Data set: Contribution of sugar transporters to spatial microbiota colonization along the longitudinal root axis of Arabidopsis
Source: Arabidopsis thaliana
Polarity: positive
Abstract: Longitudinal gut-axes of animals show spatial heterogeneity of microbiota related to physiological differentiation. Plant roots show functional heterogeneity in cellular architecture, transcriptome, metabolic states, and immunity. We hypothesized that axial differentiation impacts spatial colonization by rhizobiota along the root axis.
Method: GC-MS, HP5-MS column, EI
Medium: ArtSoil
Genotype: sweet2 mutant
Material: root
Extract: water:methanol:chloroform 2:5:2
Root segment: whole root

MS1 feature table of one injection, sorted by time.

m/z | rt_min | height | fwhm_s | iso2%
428.2 | 14.81 | 4.8e3 | 2 | -
429.2 | 14.81 | 2.4e3 | 2 | -
303.1 | 14.81 | 4.3e3 | 2 | -
155.1 | 14.82 | 7.1e3 | 3 | -
254.1 | 14.82 | 9.7e3 | 2 | -
271.0 | 14.83 | 2.9e3 | 2 | -
257.1 | 14.83 | 2.3e3 | 4 | -
169.0 | 14.83 | 2.8e3 | 2 | -
110.0 | 14.83 | 1.4e4 | 1 | -
241.0 | 14.83 | 4.0e3 | 2 | -
361.1 | 14.84 | 6.1e3 | 2 | 23
450.2 | 14.84 | 2.5e3 | 2 | 22
242.0 | 14.86 | 2.6e3 | 3 | -
299.2 | 14.88 | 1.2e4 | 2 | 9
132.0 | 14.88 | 5.1e3 | 2 | -
145.0 | 14.88 | 3.8e3 | 2 | -
210.2 | 14.89 | 4.5e3 | 2 | 20
324.1 | 14.89 | 4.1e3 | 2 | 15
228.1 | 14.89 | 2.4e3 | 3 | -
293.1 | 14.90 | 5.4e3 | 2 | -
294.1 | 14.90 | 3.3e3 | 1 | -
308.1 | 14.90 | 3.8e3 | 2 | -
235.1 | 14.90 | 4.2e3 | 2 | 14
129.0 | 14.91 | 1.7e4 | 3 | -
157.0 | 14.91 | 1.6e4 | 2 | 16
133.0 | 14.91 | 1.5e4 | 2 | -
117.0 | 14.91 | 1.4e4 | 3 | -
204.1 | 14.91 | 1.3e4 | 2 | -
233.1 | 14.91 | 7.0e3 | 2 | -
191.0 | 14.91 | 6.0e3 | 2 | -
291.1 | 14.91 | 5.0e3 | 2 | -
230.1 | 14.91 | 4.6e3 | 2 | -
231.1 | 14.91 | 3.4e3 | 2 | -
203.0 | 14.91 | 3.0e3 | 3 | -
163.0 | 14.91 | 2.9e3 | 2 | -
177.0 | 14.91 | 2.6e3 | 3 | -
214.1 | 14.91 | 2.4e3 | 2 | -
119.0 | 14.91 | 2.2e3 | 3 | -
229.1 | 14.91 | 1.3e4 | 2 | -
189.0 | 14.91 | 1.1e4 | 2 | -
89.0 | 14.91 | 7.4e3 | 2 | -
307.1 | 14.91 | 6.0e3 | 2 | -
277.1 | 14.91 | 5.3e3 | 2 | -
305.1 | 14.91 | 5.3e3 | 2 | -
201.1 | 14.91 | 5.0e3 | 3 | -
190.0 | 14.91 | 3.0e3 | 3 | -
234.0 | 14.91 | 2.7e3 | 2 | -
268.1 | 14.91 | 2.5e3 | 2 | -
202.1 | 14.92 | 4.9e3 | 2 | -
328.1 | 14.93 | 2.3e3 | 2 | -
281.1 | 14.95 | 7.2e3 | 2 | -
282.1 | 14.95 | 3.3e3 | 2 | -
280.1 | 14.95 | 2.1e4 | 2 | -
100.0 | 14.95 | 1.4e4 | 2 | -
179.1 | 14.95 | 1.2e4 | 2 | -
354.2 | 14.95 | 6.2e3 | 2 | -
382.1 | 14.95 | 4.5e3 | 2 | 25
180.1 | 14.95 | 3.1e3 | 2 | -
265.0 | 14.95 | 2.6e3 | 2 | -
355.2 | 14.95 | 3.5e3 | 2 | -
299.3 | 14.97 | 1.3e4 | 2 | 9
117.0 | 15.01 | 9.3e3 | 3 | -
244.1 | 15.01 | 1.3e4 | 2 | -
103.0 | 15.01 | 8.7e3 | 3 | -
157.0 | 15.02 | 4.0e3 | 2 | -
217.1 | 15.02 | 1.7e4 | 3 | -
307.1 | 15.02 | 5.4e3 | 2 | 22
229.0 | 15.02 | 3.2e3 | 2 | -
160.0 | 15.08 | 4.1e3 | 2 | -
359.1 | 15.10 | 1.3e4 | 2 | -
331.1 | 15.10 | 8.7e3 | 3 | -
304.1 | 15.10 | 7.5e3 | 2 | -
449.2 | 15.10 | 7.1e3 | 2 | -
303.1 | 15.10 | 6.5e3 | 2 | -
260.1 | 15.10 | 5.5e3 | 2 | -
419.1 | 15.10 | 3.5e3 | 2 | 27
464.2 | 15.10 | 2.5e3 | 2 | 29
345.1 | 15.10 | 1.2e4 | 2 | 28
215.1 | 15.10 | 8.5e3 | 2 | -
259.1 | 15.10 | 1.1e4 | 2 | -
360.1 | 15.10 | 5.9e3 | 2 | -
450.2 | 15.10 | 5.5e3 | 2 | -
258.1 | 15.10 | 4.8e3 | 2 | -
89.0 | 15.10 | 4.4e3 | 3 | -
142.0 | 15.10 | 3.5e3 | 3 | -
151.0 | 15.10 | 2.5e3 | 2 | -
131.0 | 15.11 | 1.4e4 | 2 | -
361.2 | 15.11 | 1.2e4 | 2 | 18
143.0 | 15.11 | 8.8e3 | 2 | -
257.1 | 15.11 | 8.5e3 | 2 | -
220.1 | 15.11 | 6.1e3 | 2 | -
101.0 | 15.11 | 5.8e3 | 2 | -
232.1 | 15.11 | 5.5e3 | 2 | -
155.0 | 15.11 | 4.7e3 | 2 | -
225.0 | 15.11 | 4.7e3 | 2 | -
183.1 | 15.11 | 3.9e3 | 2 | -
177.0 | 15.11 | 3.8e3 | 2 | -
115.0 | 15.11 | 3.7e3 | 2 | -
170.0 | 15.11 | 3.7e3 | 2 | -
159.0 | 15.11 | 3.6e3 | 2 | -
